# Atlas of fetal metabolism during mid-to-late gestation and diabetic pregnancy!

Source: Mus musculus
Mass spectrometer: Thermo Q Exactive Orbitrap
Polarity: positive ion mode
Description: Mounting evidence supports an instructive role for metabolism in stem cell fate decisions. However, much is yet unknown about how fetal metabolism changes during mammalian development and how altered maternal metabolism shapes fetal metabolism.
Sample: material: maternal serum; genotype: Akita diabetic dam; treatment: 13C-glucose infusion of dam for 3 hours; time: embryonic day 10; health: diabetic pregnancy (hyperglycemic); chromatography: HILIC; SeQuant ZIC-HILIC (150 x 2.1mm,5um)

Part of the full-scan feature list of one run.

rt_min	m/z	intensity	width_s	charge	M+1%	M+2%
8.87	301.1689	5.3e4	13	-	-	-
8.87	315.1446	4.0e4	25	-	-	-
8.87	237.1955	2.4e4	45	-	-	-
8.93	263.0864	8.9e4	22	-	-	-
8.93	223.0740	6.3e4	12	-	-	-
8.93	304.2470	3.3e4	52	-	-	-
8.98	451.0023	8.0e4	22	-	-	-
8.98	875.0856	7.8e4	19	-	-	-
9.03	293.1385	1.1e5	9	-	-	-
9.03	504.1845	8.2e4	25	-	-	-
9.03	203.0061	7.0e4	12	-	-	-
9.08	293.0307	3.2e5	12	-	-	-
9.08	857.0326	1.6e5	19	-	-	-
9.08	511.0194	1.4e5	19	-	-	-
9.08	433.0132	1.3e5	18	-	-	-
9.08	351.1866	1.2e5	19	-	-	-
9.08	88.0384	9.7e4	22	-	-	-
9.08	218.9838	5.9e4	12	-	-	-
9.14	331.1985	2.3e5	40	-	-	-
9.14	511.1067	1.7e5	18	-	-	-
9.14	537.0620	9.0e4	28	-	-	-
9.14	276.1950	8.7e4	185	-	-	-
9.14	403.0824	8.5e4	12	-	-	-
9.19	710.0687	1.5e5	18	-	-	-
9.19	271.5696	1.5e5	34	-	-	-
9.19	132.0606	1.0e5	40	-	-	-
9.19	666.0756	7.6e4	25	-	-	-
9.24	465.0649	3.2e5	16	-	-	-
9.24	293.1238	2.8e5	53	-	-	-
9.24	330.8791	2.8e5	28	-	-	-
9.24	175.0310	1.9e5	34	-	-	-
9.24	702.0800	1.6e5	28	-	-	-
9.24	294.2332	1.3e5	22	-	-	-
9.24	74.0969	9.1e4	15	-	-	-
9.29	331.0172	3.0e5	34	-	-	-
9.29	376.0631	2.2e5	34	-	-	-
9.29	661.5817	1.9e5	22	-	-	-
9.29	331.5450	1.5e5	22	-	-	-
9.29	991.1165	1.3e5	19	-	-	-
9.29	328.0807	1.2e5	28	-	-	-
